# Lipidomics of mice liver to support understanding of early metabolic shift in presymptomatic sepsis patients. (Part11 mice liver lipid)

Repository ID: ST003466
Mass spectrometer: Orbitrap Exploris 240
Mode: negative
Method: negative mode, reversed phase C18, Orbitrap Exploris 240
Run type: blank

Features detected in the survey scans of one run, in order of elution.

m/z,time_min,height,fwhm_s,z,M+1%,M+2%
780.752,0.09,2.8e4,5,-,-,-
420.892,0.10,2.5e4,7,-,-,-
746.798,0.11,2.9e4,8,-,-,-
820.735,0.13,4.4e4,10,-,-,-
700.743,0.13,2.9e4,5,-,-,-
586.758,0.13,2.5e4,4,-,-,-
888.718,0.14,2.5e4,7,-,-,-
322.760,0.15,2.9e4,23,-,-,-
644.849,0.18,3.6e4,5,-,-,-
982.646,0.19,2.9e4,8,-,-,-
394.831,0.20,3.1e4,18,-,-,-
318.023,0.20,3.1e4,15,-,-,-
651.104,0.21,3.6e4,5,-,-,-
674.796,0.21,2.7e4,3,-,-,-
238.858,0.21,2.5e4,13,-,-,-
770.726,0.22,2.5e4,5,-,-,-
510.802,0.22,2.5e4,11,-,-,-
458.839,0.23,2.7e4,7,-,-,-
243.947,0.23,2.5e4,10,-,-,-
554.802,0.23,2.5e4,13,-,-,-
333.895,0.26,2.6e4,15,-,-,-
904.703,0.27,3.4e4,4,-,-,-
230.956,0.27,2.6e4,8,-,-,-
254.856,0.27,2.5e4,10,-,-,-
419.896,0.28,2.6e4,5,-,-,-
752.747,0.29,2.6e4,5,-,-,-
670.782,0.29,2.6e4,9,-,-,-
587.836,0.30,2.9e4,17,-,-,-
534.805,0.30,2.5e4,9,-,-,-
743.139,0.31,2.7e4,12,-,-,-
348.984,0.31,2.6e4,6,-,-,-
920.682,0.31,2.6e4,7,-,-,-
344.935,0.31,2.5e4,8,-,-,-
365.884,0.32,4.1e4,8,-,-,-
651.104,0.34,3.2e4,15,-,-,-
892.733,0.36,3.2e4,9,-,-,-
594.123,0.36,2.9e4,16,-,-,-
227.493,0.36,2.9e4,24,-,-,-
904.704,0.36,2.8e4,14,-,-,-
231.871,0.36,2.7e4,15,-,-,-
347.020,0.37,2.6e4,13,-,-,-
326.904,0.37,2.4e4,11,-,-,-
898.749,0.38,2.8e4,25,-,-,-
302.899,0.38,2.7e4,8,-,-,-
692.776,0.38,2.6e4,13,-,-,-
566.775,0.38,2.5e4,13,-,-,-
464.855,0.39,3.1e4,7,-,-,-
544.838,0.39,2.8e4,22,-,-,-
458.839,0.39,2.6e4,14,-,-,-
238.945,0.40,2.6e4,15,-,-,-
571.850,0.41,3.4e4,11,-,-,-
256.964,0.41,2.7e4,17,-,-,-
220.986,0.42,3.3e4,21,-,-,-
384.814,0.42,2.6e4,7,-,-,-
660.825,0.43,2.8e4,19,-,-,-
503.066,0.45,2.9e4,11,-,-,-
432.856,0.45,2.5e4,7,-,-,-
438.864,0.46,3.6e4,11,-,-,-
720.791,0.46,2.6e4,5,-,-,-
342.887,0.46,2.5e4,9,-,-,-
494.828,0.47,2.7e4,7,-,-,-
272.959,0.47,2.5e4,12,-,-,-
250.980,0.48,3.6e4,7,-,-,-
260.983,0.48,2.8e4,23,-,-,-
622.856,0.49,3.6e4,17,-,-,-
562.816,0.49,3.1e4,16,-,-,-
780.760,0.49,3.0e4,11,-,-,-
348.928,0.49,2.4e4,8,-,-,-
910.721,0.50,2.7e4,5,-,-,-
332.876,0.50,2.6e4,26,-,-,-
504.134,0.50,2.5e4,16,-,-,-
246.852,0.51,3.8e4,17,-,-,-
260.932,0.51,3.4e4,36,-,-,-
297.869,0.54,4.5e4,3,-,-,-
344.864,0.54,4.2e4,9,-,-,-
333.895,0.54,2.8e4,8,-,-,-
457.879,0.55,3.4e4,58,-,-,-
201.871,0.55,2.6e4,11,-,-,-
224.855,0.56,5.6e4,3,-,-,-
370.886,0.56,3.7e4,8,-,-,-
299.919,0.56,2.8e4,5,-,-,-
537.858,0.56,2.6e4,6,-,-,-
599.871,0.57,5.3e4,3,-,-,-
404.882,0.57,5.2e4,4,-,-,-
910.783,0.57,5.1e4,5,-,-,-
435.894,0.57,5.1e4,3,-,-,-
984.727,0.57,4.9e4,3,-,-,-
605.845,0.57,4.7e4,3,-,-,-
288.927,0.57,4.6e4,3,-,-,-
265.951,0.57,4.2e4,3,-,-,-
232.924,0.57,4.2e4,5,-,-,-
406.881,0.57,4.1e4,3,-,-,-
503.882,0.57,4.0e4,3,-,-,-
628.873,0.57,3.5e4,3,-,-,-
636.818,0.57,3.3e4,13,-,-,-
630.807,0.57,2.9e4,10,-,-,-
441.892,0.57,2.8e4,76,-,-,-
734.830,0.58,5.6e4,3,-,-,-
308.916,0.58,5.3e4,3,-,-,-
922.757,0.58,4.8e4,3,-,-,-
468.896,0.58,4.6e4,3,-,-,-
458.879,0.58,4.6e4,4,-,-,-
240.929,0.58,4.3e4,3,-,-,-
334.897,0.58,4.3e4,5,-,-,-
978.769,0.58,3.8e4,3,-,-,-
506.862,0.58,3.7e4,3,-,-,-
430.928,0.58,3.6e4,4,-,-,-
401.925,0.58,3.6e4,3,-,-,-
328.904,0.58,3.4e4,4,-,-,-
395.908,0.58,3.4e4,6,-,-,-
254.976,0.58,3.3e4,3,-,-,-
438.874,0.58,3.3e4,4,-,-,-
393.893,0.58,2.9e4,5,-,-,-
329.085,0.58,2.7e4,6,-,-,-
460.104,0.58,2.7e4,9,-,-,-
854.768,0.59,5.1e4,4,-,-,-
796.800,0.59,4.8e4,5,-,-,-
916.739,0.59,4.5e4,5,-,-,-
462.879,0.59,3.7e4,7,-,-,-
277.184,0.59,3.3e4,25,-,-,-
832.768,0.59,3.1e4,9,-,-,-
327.921,0.59,3.1e4,8,-,-,-
531.883,0.59,2.6e4,3,-,-,-
220.986,0.60,5.6e4,3,-,-,-
718.791,0.60,5.3e4,9,-,-,-
786.777,0.60,3.9e4,6,-,-,-
225.008,0.61,3.7e4,4,-,-,-
790.781,0.61,3.6e4,5,-,-,-
514.833,0.62,5.7e4,8,-,-,-
696.794,0.62,4.1e4,30,-,-,-
764.781,0.62,3.7e4,3,-,-,-
690.844,0.62,3.5e4,5,-,-,-
780.761,0.63,3.1e4,11,-,-,-
752.815,0.63,3.0e4,4,-,-,-
387.000,0.65,4.6e4,3,-,-,-
201.113,0.65,4.3e4,3,-,-,-
910.721,0.65,3.6e4,4,-,-,-
218.778,0.65,2.6e4,35,-,-,-
242.176,0.66,4.7e4,3,-,-,-
299.026,0.66,2.6e4,3,-,-,-
242.852,0.66,2.5e4,7,-,-,-
644.790,0.69,5.6e4,12,-,-,-
323.885,0.69,4.2e4,9,-,-,-
229.145,0.69,3.9e4,3,-,-,-
248.849,0.69,3.9e4,36,-,-,-
784.765,0.69,3.7e4,8,-,-,-
774.746,0.69,3.7e4,35,-,-,-
592.777,0.69,2.6e4,5,-,-,-
651.104,0.69,2.5e4,28,-,-,-
461.019,0.70,5.3e4,3,-,-,-
201.848,0.70,3.1e4,54,-,-,-
836.717,0.70,3.0e4,5,-,-,-
904.706,0.70,2.8e4,6,-,-,-
436.816,0.70,2.7e4,15,-,-,-
347.020,0.70,2.5e4,7,-,-,-
256.964,0.70,2.5e4,19,-,-,-
403.945,0.71,4.2e4,3,-,-,-
217.850,0.71,2.7e4,6,-,-,-
594.123,0.72,3.2e4,31,-,-,-
283.191,0.72,2.6e4,8,-,-,-
243.160,0.73,3.9e4,3,-,-,-
768.729,0.74,2.7e4,19,-,-,-
452.802,0.74,2.6e4,5,-,-,-
250.847,0.74,2.6e4,81,-,-,-
752.814,0.74,2.5e4,13,-,-,-
272.959,0.74,2.5e4,61,-,-,-
544.839,0.76,3.3e4,61,-,-,-
257.768,0.76,3.2e4,9,-,-,-
371.041,0.76,2.8e4,4,-,-,-
210.884,0.76,2.7e4,23,-,-,-
743.139,0.76,2.5e4,48,-,-,-
562.817,0.76,2.5e4,13,-,-,-
758.765,0.77,3.8e4,13,-,-,-
570.786,0.77,3.5e4,12,-,-,-
634.762,0.77,2.8e4,31,-,-,-
246.852,0.78,3.5e4,21,-,-,-
361.889,0.78,3.3e4,106,-,-,-
535.039,0.78,2.4e4,3,-,-,-
440.828,0.79,5.3e4,41,-,-,-
418.041,0.79,5.0e4,3,-,-,-
381.150,0.79,4.7e4,3,-,-,-
491.121,0.79,4.6e4,3,-,-,-
461.038,0.79,3.0e4,4,-,-,-
543.224,0.79,2.9e4,7,-,-,-
257.176,0.79,2.6e4,3,-,-,-
214.783,0.80,5.3e4,16,-,-,-
505.045,0.80,5.1e4,3,-,-,-
371.066,0.81,4.3e4,3,-,-,-
424.843,0.81,3.7e4,59,-,-,-
253.773,0.81,3.7e4,23,-,-,-
212.953,0.81,3.0e4,13,-,-,-
256.946,0.81,2.5e4,15,-,-,-
324.942,0.82,3.7e4,36,-,-,-
780.758,0.83,2.9e4,21,-,-,-
461.001,0.84,5.5e4,3,-,-,-
309.174,0.85,4.1e4,5,-,-,-
718.778,0.85,3.3e4,33,-,-,-
580.803,0.85,3.0e4,8,-,-,-
238.945,0.85,2.9e4,10,-,-,-
376.894,0.85,2.5e4,13,-,-,-
322.761,0.85,2.5e4,12,-,-,-
503.863,0.87,3.5e4,16,-,-,-
313.856,0.87,3.0e4,13,-,-,-
582.803,0.87,2.9e4,5,-,-,-
684.827,0.88,4.1e4,43,-,-,-
324.758,0.88,3.2e4,11,-,-,-
396.909,0.88,3.1e4,23,-,-,-
463.853,0.88,2.8e4,22,-,-,-
396.868,0.89,3.2e4,7,-,-,-
291.200,0.89,3.0e4,17,-,-,-
396.001,0.89,2.7e4,4,-,-,-
476.851,0.89,2.5e4,17,-,-,-
220.986,0.93,3.4e4,6,-,-,-
487.071,0.93,3.0e4,4,-,-,-
280.905,0.93,3.0e4,21,-,-,-
210.943,0.94,2.8e4,31,-,-,-
495.244,0.94,2.5e4,38,-,-,-
373.904,0.94,2.5e4,13,-,-,-
616.839,0.96,5.1e4,35,-,-,-
326.755,0.96,3.9e4,79,-,-,-
492.832,0.97,5.2e4,39,-,-,-
293.179,0.97,4.8e4,4,-,-,-
650.792,0.97,3.8e4,11,-,-,-
836.717,0.97,3.5e4,11,-,-,-
435.875,0.97,3.1e4,9,-,-,-
582.821,0.97,3.0e4,7,-,-,-
494.828,0.98,2.8e4,20,-,-,-
608.810,0.98,2.8e4,47,-,-,-
258.959,0.98,2.8e4,58,-,-,-
638.773,0.99,5.2e4,49,-,-,-
774.808,0.99,2.8e4,41,-,-,-
762.774,1.00,4.5e4,41,-,-,-
318.852,1.00,4.2e4,39,-,-,-
250.980,1.00,2.7e4,15,-,-,-
216.846,1.00,2.5e4,15,-,-,-
764.720,1.01,3.1e4,9,-,-,-
420.892,1.01,2.9e4,10,-,-,-
342.887,1.02,3.7e4,37,-,-,-
299.866,1.02,2.5e4,29,-,-,-
830.762,1.03,4.2e4,9,-,-,-
648.791,1.03,3.6e4,39,-,-,-
438.864,1.03,3.2e4,30,-,-,-
436.816,1.03,3.0e4,15,-,-,-
256.964,1.03,2.5e4,7,-,-,-
512.166,1.03,2.5e4,23,-,-,-
320.849,1.04,4.2e4,51,-,-,-
658.821,1.04,3.4e4,45,-,-,-
242.852,1.04,3.1e4,17,-,-,-
392.888,1.05,3.5e4,31,-,-,-
256.946,1.05,2.8e4,13,-,-,-
588.820,1.07,5.3e4,27,-,-,-
590.834,1.07,5.1e4,19,-,-,-
489.014,1.07,4.9e4,7,-,-,-
260.983,1.07,3.9e4,47,-,-,-
729.178,1.07,3.5e4,43,-,-,-
382.879,1.07,3.0e4,12,-,-,-
433.871,1.07,2.5e4,6,-,-,-
656.807,1.08,2.9e4,20,-,-,-
266.952,1.08,2.8e4,25,-,-,-
401.882,1.08,2.6e4,11,-,-,-
373.904,1.08,2.6e4,10,-,-,-
566.775,1.08,2.6e4,24,-,-,-
337.205,1.08,2.5e4,5,-,-,-
348.928,1.08,2.5e4,17,-,-,-
548.852,1.09,3.9e4,30,-,-,-
577.808,1.09,2.6e4,6,-,-,-
716.778,1.10,3.7e4,34,-,-,-
690.778,1.11,4.9e4,25,-,-,-
462.818,1.11,2.6e4,9,-,-,-
217.850,1.12,2.9e4,33,-,-,-
487.883,1.13,2.5e4,10,-,-,-
297.869,1.16,2.7e4,25,-,-,-
768.729,1.17,2.9e4,9,-,-,-
216.846,1.17,2.8e4,9,-,-,-
306.909,1.18,3.4e4,42,-,-,-
784.766,1.18,3.4e4,58,-,-,-
790.783,1.18,2.8e4,9,-,-,-
571.851,1.19,3.1e4,21,-,-,-
313.968,1.19,2.6e4,17,-,-,-
504.860,1.19,2.5e4,19,-,-,-
349.944,1.20,3.2e4,18,-,-,-
607.077,1.21,5.0e4,4,-,-,-
694.787,1.21,3.3e4,34,-,-,-
608.078,1.22,3.4e4,3,-,-,-
324.882,1.23,3.3e4,64,-,-,-
269.933,1.23,3.0e4,9,-,-,-
458.839,1.23,2.8e4,67,-,-,-
256.964,1.23,2.4e4,45,-,-,-
582.821,1.24,2.9e4,3,-,-,-
706.759,1.26,4.9e4,49,-,-,-
660.764,1.26,2.7e4,39,-,-,-
752.813,1.28,2.5e4,11,-,-,-
258.952,1.29,4.7e4,54,-,-,-
200.859,1.30,5.1e4,27,-,-,-
438.893,1.30,3.6e4,76,-,-,-
324.758,1.31,3.7e4,30,-,-,-
300.003,1.31,2.9e4,66,-,-,-
299.259,1.31,2.5e4,5,-,-,-
221.889,1.32,3.3e4,41,-,-,-
322.845,1.32,3.3e4,40,-,-,-
263.852,1.32,2.8e4,33,-,-,-
311.875,1.32,2.8e4,60,-,-,-
366.911,1.33,3.9e4,35,-,-,-
328.753,1.33,3.4e4,50,-,-,-
266.952,1.33,3.3e4,11,-,-,-
332.876,1.34,2.5e4,13,-,-,-
696.793,1.36,3.9e4,11,-,-,-
622.790,1.38,4.0e4,11,-,-,-
203.978,1.40,5.3e4,160,-,-,-
771.335,1.40,4.7e4,3,-,-,-
562.816,1.40,3.1e4,39,-,-,-
524.789,1.40,2.5e4,11,-,-,-
722.735,1.40,2.5e4,9,-,-,-
606.038,1.41,4.5e4,3,-,-,-
246.965,1.41,3.9e4,23,-,-,-
842.734,1.41,3.3e4,17,-,-,-
436.877,1.41,2.7e4,7,-,-,-
651.104,1.42,3.3e4,11,-,-,-
318.023,1.42,3.1e4,47,-,-,-
563.361,1.42,2.9e4,3,-,-,-
718.779,1.43,3.1e4,20,-,-,-
432.857,1.46,3.0e4,9,-,-,-
768.729,1.46,2.8e4,26,-,-,-
384.161,1.46,2.5e4,64,-,-,-
494.828,1.47,2.7e4,11,-,-,-
690.778,1.48,4.0e4,16,-,-,-
391.031,1.49,2.9e4,53,-,-,-
250.980,1.51,2.5e4,34,-,-,-
462.818,1.52,2.5e4,25,-,-,-
519.850,1.53,3.2e4,49,-,-,-
438.864,1.53,2.7e4,39,-,-,-
284.950,1.56,4.7e4,22,-,-,-
671.267,1.57,3.6e4,3,-,-,-
743.139,1.57,2.9e4,28,-,-,-
462.879,1.57,2.5e4,3,-,-,-
212.946,1.58,4.9e4,125,-,-,-
557.816,1.58,2.5e4,25,-,-,-
310.858,1.61,3.5e4,11,-,-,-
694.787,1.61,2.8e4,33,-,-,-
764.780,1.62,2.6e4,5,-,-,-
681.096,1.64,3.6e4,6,-,-,-
682.097,1.64,3.1e4,3,-,-,-
562.816,1.64,2.5e4,9,-,-,-
836.717,1.65,2.6e4,5,-,-,-
780.759,1.68,2.8e4,8,-,-,-
244.895,1.69,2.9e4,22,-,-,-
295.043,1.70,4.3e4,69,-,-,-
373.904,1.70,2.7e4,10,-,-,-
330.877,1.71,4.0e4,10,-,-,-
522.846,1.73,4.4e4,65,-,-,-
660.765,1.74,2.8e4,22,-,-,-
489.829,1.75,5.2e4,8,-,-,-
450.845,1.75,3.7e4,24,-,-,-
329.085,1.75,2.6e4,19,-,-,-
898.747,1.77,2.7e4,7,-,-,-
252.927,1.77,2.5e4,25,-,-,-
687.773,1.78,2.6e4,12,-,-,-
790.781,1.79,3.2e4,14,-,-,-
780.760,1.79,2.7e4,13,-,-,-
326.904,1.79,2.6e4,46,-,-,-
592.777,1.80,3.0e4,19,-,-,-
271.921,1.81,2.5e4,21,-,-,-
272.959,1.83,2.8e4,7,-,-,-
419.896,1.86,2.5e4,24,-,-,-
566.775,1.93,2.7e4,13,-,-,-
389.891,1.95,3.2e4,23,-,-,-
432.857,1.96,2.6e4,48,-,-,-
256.946,1.96,2.5e4,45,-,-,-
658.821,1.97,2.8e4,20,-,-,-
336.931,1.98,3.8e4,9,-,-,-
312.857,1.98,3.4e4,18,-,-,-
898.749,1.98,2.6e4,7,-,-,-
302.899,1.98,2.5e4,22,-,-,-
210.884,1.99,2.7e4,55,-,-,-
663.995,2.00,3.9e4,3,-,-,-
421.841,2.00,2.5e4,14,-,-,-
476.851,2.01,2.8e4,73,-,-,-
436.817,2.01,2.8e4,14,-,-,-
562.816,2.01,2.7e4,31,-,-,-
758.765,2.02,2.6e4,33,-,-,-
836.779,2.05,2.9e4,11,-,-,-
543.224,2.05,2.8e4,27,-,-,-
729.177,2.06,3.3e4,14,-,-,-
328.753,2.06,2.8e4,29,3,72,-
904.703,2.07,2.5e4,13,-,-,-
582.821,2.08,2.8e4,9,-,-,-
257.768,2.08,2.7e4,7,-,-,-
429.047,2.08,2.6e4,6,-,-,-
572.848,2.08,2.5e4,11,-,-,-
349.944,2.09,2.8e4,47,-,-,-
212.786,2.09,2.5e4,63,-,-,-
220.986,2.14,3.4e4,63,-,-,-
328.881,2.15,5.3e4,102,-,-,-
490.112,2.16,5.0e4,3,-,-,-
456.132,2.16,3.8e4,4,-,-,-
784.765,2.16,3.7e4,36,-,-,-
395.908,2.16,2.6e4,10,-,-,-
313.968,2.16,2.5e4,57,-,-,-
454.135,2.17,5.2e4,3,-,-,-
396.909,2.18,3.0e4,46,-,-,-
